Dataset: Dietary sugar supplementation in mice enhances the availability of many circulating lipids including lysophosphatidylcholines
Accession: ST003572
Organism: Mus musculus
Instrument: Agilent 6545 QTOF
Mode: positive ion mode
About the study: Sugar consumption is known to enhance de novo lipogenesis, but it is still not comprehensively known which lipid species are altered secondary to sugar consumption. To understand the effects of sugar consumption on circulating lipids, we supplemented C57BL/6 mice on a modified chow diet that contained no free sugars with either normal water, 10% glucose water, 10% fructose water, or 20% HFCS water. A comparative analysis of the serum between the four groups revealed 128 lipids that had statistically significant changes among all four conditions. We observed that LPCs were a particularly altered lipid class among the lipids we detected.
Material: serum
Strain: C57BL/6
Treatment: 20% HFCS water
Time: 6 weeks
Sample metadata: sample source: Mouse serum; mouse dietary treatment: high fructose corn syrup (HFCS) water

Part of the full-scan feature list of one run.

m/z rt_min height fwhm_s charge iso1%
798.7 22.34 3.6e2 3 - -
1021.7 22.35 3.7e2 3 - -
319.2 22.37 5.6e2 6 - -
709.6 22.38 1.5e3 6 1 54
890.7 22.39 3.9e2 6 - -
936.6 22.41 3.3e2 5 - -
921.7 22.42 6.6e2 14 1 80
788.7 22.43 4.2e2 3 - -
284.3 22.43 3.6e2 9 - -
515.4 22.43 3.5e2 12 - -
916.7 22.43 9.7e2 8 1 68
440.4 22.43 3.3e2 6 - -
713.6 22.47 5.3e2 9 - -
997.7 22.48 2.1e3 6 1 69
1062.8 22.48 6.9e2 4 1 88
766.7 22.48 4.6e2 2 - -
1013.7 22.48 6.5e2 6 1 81
685.6 22.50 2.3e3 7 1 55
663.6 22.50 1.4e3 3 1 49
277.2 22.50 6.3e2 8 - -
788.7 22.50 6.3e2 2 - -
981.3 22.51 1.7e3 4 1 93
980.3 22.51 1.7e3 5 - -
295.2 22.51 1.2e3 7 - -
369.4 22.52 1.5e3 9 1 34
1008.3 22.52 9.7e2 5 1 96
1007.3 22.52 9.6e2 6 - -
660.5 22.52 5.8e2 142 - -
748.5 22.52 3.3e2 12 - -
774.7 22.53 1.9e3 6 1 54
735.6 22.53 4.8e2 3 1 68
707.6 22.53 4.7e2 6 - -
1027.9 22.54 3.4e2 6 - -
744.5 22.54 3.4e2 3 - -
1012.8 22.56 1.3e3 7 1 62
963.7 22.56 9.4e2 8 - -
1026.8 22.58 4.5e2 7 - -
529.5 22.58 4.3e2 3 - -
1013.8 22.59 9.6e2 3 1 45
964.7 22.59 6.7e2 7 - -
711.6 22.63 4.7e2 11 - -
689.6 22.63 4.4e2 18 - -
871.7 22.63 5.6e2 10 1 65
776.7 22.63 4.2e2 10 - -
866.7 22.64 7.2e2 14 1 68
440.4 22.65 4.1e2 24 - -
936.8 22.65 3.5e2 2 - -
383.3 22.66 1.0e3 5 - -
893.7 22.66 9.8e2 7 - -
897.7 22.67 1.2e3 14 1 58
963.8 22.69 6.5e2 12 - -
892.7 22.70 1.8e3 14 1 64
962.8 22.70 6.6e2 13 - -
515.4 22.70 4.8e2 17 - -
936.6 22.71 3.3e2 13 - -
1009.8 22.72 3.3e2 6 - -
989.7 22.73 1.6e3 7 1 71
1052.9 22.73 1.3e3 5 1 75
766.6 22.74 5.2e2 2 - -
790.7 22.75 4.2e2 17 - -
776.7 22.76 8.4e2 10 1 55
778.7 22.76 3.8e2 5 - -
487.4 22.76 3.4e2 4 - -
988.8 22.77 1.4e3 8 1 76
1002.8 22.77 5.6e2 11 1 95
733.6 22.77 4.4e2 3 - -
766.7 22.77 1.2e3 3 - -
893.7 22.77 7.5e2 4 - -
939.7 22.77 6.7e2 5 1 71
283.3 22.79 9.6e2 124 - -
687.6 22.81 6.0e2 6 - -
297.2 22.81 4.2e2 3 - -
766.7 22.82 1.2e3 4 1 55
847.7 22.82 3.3e2 2 - -
735.6 22.82 6.0e2 10 - -
730.6 22.82 5.7e2 11 - -
996.8 22.83 1.1e3 2 - -
801.7 22.83 4.4e2 5 - -
736.6 22.84 5.9e2 10 1 57
800.7 22.86 8.0e2 6 - -
1015.7 22.87 1.1e3 6 1 67
1081.3 22.87 7.9e2 5 - -
848.5 22.87 5.0e2 184 - -
1053.9 22.87 3.8e2 4 - -
731.6 22.87 3.6e2 9 - -
1054.3 22.87 1.6e3 4 1 92
1082.3 22.87 8.7e2 5 1 103
515.4 22.87 5.6e2 22 - -
842.7 22.87 5.4e2 17 1 68
939.8 22.87 4.8e2 5 - -
1078.9 22.88 1.3e3 4 1 79
1021.8 22.88 8.3e2 5 1 82
924.7 22.88 7.3e2 4 - -
1028.9 22.89 1.1e3 8 1 74
965.7 22.89 7.0e2 9 1 68
1017.7 22.89 4.8e2 5 - -
792.7 22.92 6.0e2 5 1 75
938.8 22.94 1.1e3 5 - -
874.7 22.94 7.5e2 6 - -
862.8 22.94 4.7e2 10 - -
